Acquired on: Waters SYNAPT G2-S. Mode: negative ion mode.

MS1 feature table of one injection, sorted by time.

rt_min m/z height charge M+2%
0.63 158.978 1.5e5 - -
0.77 191.020 2.2e6 - -
0.77 154.999 8.0e3 - -
0.77 101.024 5.4e3 - -
0.77 149.046 4.5e3 - -
0.85 173.009 9.3e4 - -
0.85 129.019 8.9e4 - -
0.85 159.030 4.4e4 - -
0.85 281.028 2.3e4 - -
0.85 209.030 5.6e3 - -
0.85 369.103 4.1e3 - -
0.85 387.018 3.7e3 - -
0.85 223.046 3.2e3 - -
0.85 133.014 3.0e3 - -
0.85 424.973 2.8e3 - -
0.85 160.061 2.7e3 - -
0.85 130.051 2.6e3 - -
0.91 157.014 3.5e4 - -
0.91 175.025 3.4e4 1 -
0.91 205.036 2.2e4 - -
0.91 254.982 1.6e4 - -
0.91 125.024 1.2e4 - -
0.91 187.072 9.9e3 - -
0.91 128.035 9.4e3 - -
0.91 145.014 8.6e3 - -
0.91 306.920 7.8e3 - -
0.91 322.894 6.0e3 - -
0.91 402.993 4.7e3 - -
0.91 133.051 4.7e3 - -
0.99 351.057 3.5e4 1 -
0.99 188.056 2.4e4 - -
0.99 220.976 1.4e4 - -
0.99 435.958 1.1e4 - -
0.99 303.029 1.0e4 - -
0.99 419.119 7.7e3 - -
0.99 293.033 6.1e3 - -
0.99 170.046 5.3e3 - -
0.99 144.067 4.3e3 - -
0.99 373.038 4.0e3 - -
0.99 330.083 3.6e3 - -
0.99 457.940 2.9e3 - -
0.99 467.092 2.7e3 - -
0.99 206.997 2.3e3 - -
1.05 147.030 2.2e4 - -
1.05 117.019 1.1e4 - -
1.05 249.007 7.2e3 - -
1.05 143.035 4.6e3 - -
1.05 581.170 4.4e3 - -
1.05 238.039 2.4e3 - -
1.11 218.997 7.8e4 - -
1.11 324.072 3.5e4 1 -
1.11 263.023 2.5e4 - -
1.11 222.992 1.3e4 - -
1.11 344.039 9.1e3 - -
1.11 168.981 5.1e3 - -
1.11 188.986 4.5e3 - -
1.11 139.040 4.4e3 - -
1.11 357.084 3.6e3 - -
1.11 245.114 3.2e3 - -
1.11 135.030 3.1e3 - -
1.11 217.035 2.8e3 - -
1.19 192.981 2.7e4 - -
1.19 395.028 2.1e4 - -
1.19 161.046 1.9e4 - -
1.19 329.050 9.0e3 - -
1.19 417.010 5.1e3 - -
1.19 231.992 3.6e3 - -
1.19 204.088 2.6e3 - -
1.25 258.992 3.3e5 1 4
1.25 234.992 4.8e4 - -
1.25 280.974 3.0e4 - -
1.25 319.067 2.6e4 1 -
1.25 215.002 1.9e4 - -
1.25 277.002 1.9e4 - -
1.25 424.038 1.9e4 1 -
1.25 187.007 1.9e4 - -
1.25 182.046 1.2e4 - -
1.25 186.077 1.1e4 - -
1.25 174.077 1.0e4 - -
1.25 296.948 8.6e3 - -
1.25 329.088 7.3e3 - -
1.25 135.045 5.9e3 - -
1.25 200.986 5.3e3 - -
1.25 155.035 5.1e3 - -
1.25 208.989 3.7e3 - -
1.25 383.119 2.7e3 - -
1.25 280.086 2.6e3 - -
1.25 367.033 2.4e3 - -
1.25 313.055 2.4e3 - -
1.33 204.981 1.3e6 1 3
1.33 125.024 1.2e5 - -
1.33 203.998 1.0e4 - -
1.33 289.057 9.6e3 - -
1.33 216.088 9.4e3 - -
1.33 336.073 7.3e3 1 -
1.33 141.019 6.6e3 - -
1.33 244.999 4.9e3 - -
1.33 213.088 4.4e3 - -
1.33 250.039 4.3e3 - -
1.33 266.034 2.5e3 - -
1.39 188.003 2.7e5 1 -
1.39 218.997 5.4e4 - -
1.39 232.976 3.9e4 - -
1.39 108.045 1.3e4 - -
1.39 265.093 7.2e3 - -
1.39 142.051 5.7e3 - -
1.39 230.013 5.1e3 - -
1.39 244.083 4.5e3 - -
1.39 254.991 2.9e3 - -
1.39 172.062 2.3e3 - -
1.47 301.057 5.6e5 1 -
1.47 202.072 1.6e4 1 -
1.47 238.021 8.2e3 - -
1.47 299.041 5.4e3 - -
1.53 381.013 1.4e5 - -
1.53 194.049 3.5e4 1 -
1.53 227.997 1.9e4 - -
1.53 131.035 1.8e4 - -
1.53 270.110 8.4e3 - -
1.53 253.083 5.8e3 - -
1.53 252.054 4.4e3 - -
1.53 250.076 4.3e3 - -
1.53 248.971 3.2e3 - -
1.59 215.104 9.0e4 - -
1.59 331.067 3.5e4 - -
1.59 147.066 1.9e4 - -
1.59 173.093 1.6e4 - -
1.59 264.055 1.4e4 - -
1.59 549.109 1.0e4 - -
1.59 415.088 8.1e3 - -
1.59 342.083 7.3e3 - -
1.59 277.083 3.9e3 - -
1.67 296.100 1.2e4 - -
1.67 271.990 6.3e3 - -
1.67 115.040 4.6e3 - -
1.67 338.090 3.2e3 - -
1.67 293.088 3.1e3 - -
1.67 129.056 2.6e3 - -
1.73 315.072 2.3e5 - -
1.73 263.023 7.2e4 - -
1.73 274.002 5.5e4 - -
1.73 183.030 2.1e4 - -
1.73 272.992 1.4e4 - -
1.73 305.082 1.1e4 - -
1.73 413.108 5.8e3 - -
1.73 283.043 5.3e3 - -
1.73 309.119 5.1e3 - -
1.73 218.012 4.9e3 - -
1.73 159.032 4.6e3 - -
1.73 245.114 4.5e3 - -
1.73 377.107 3.9e3 - -
1.73 169.051 2.9e3 - -
1.73 243.992 2.4e3 - -
1.81 357.082 2.8e5 - -
1.81 232.976 2.5e5 - -
1.81 229.119 1.1e5 - -
1.81 153.019 5.9e4 - -
1.81 161.045 4.6e4 - -
1.81 188.093 2.1e4 - -
1.81 113.024 2.0e4 - -
1.81 294.065 1.3e4 - -
1.81 234.973 9.3e3 - -
1.81 162.023 7.6e3 - -
1.81 101.024 6.8e3 - -
1.81 331.102 5.7e3 - -
1.81 345.082 5.5e3 - -
1.81 349.113 2.8e3 - -
1.81 347.095 2.5e3 - -
1.87 246.992 8.8e5 1 -
1.87 261.007 2.8e5 1 4
1.87 233.012 2.8e5 1 -
1.87 295.130 2.0e5 - -
1.87 167.035 8.1e4 1 -
1.87 218.997 5.8e4 - -
1.87 203.002 4.6e4 - -
1.87 125.024 4.5e4 - -
1.87 123.045 4.3e4 - -
1.87 249.007 3.7e4 - -
1.87 128.035 2.7e4 - -
1.87 153.056 2.2e4 - -
1.87 277.002 2.0e4 - -
1.87 287.125 1.5e4 - -
1.87 197.045 1.4e4 - -
1.87 124.041 1.2e4 - -
1.87 305.033 9.5e3 - -
1.87 282.989 7.4e3 - -
1.87 373.077 7.3e3 - -
1.87 258.044 5.8e3 - -
1.87 317.078 5.4e3 - -
1.87 297.060 5.0e3 - -
1.87 327.072 4.1e3 - -
1.87 246.008 3.6e3 - -
1.87 288.018 3.5e3 - -
1.87 254.981 3.5e3 - -
1.87 259.129 3.3e3 - -
1.96 230.997 1.6e6 - -
1.96 151.040 1.1e5 - -
1.96 216.981 9.8e4 - -
1.96 160.040 3.9e4 - -
1.96 137.061 2.9e4 - -
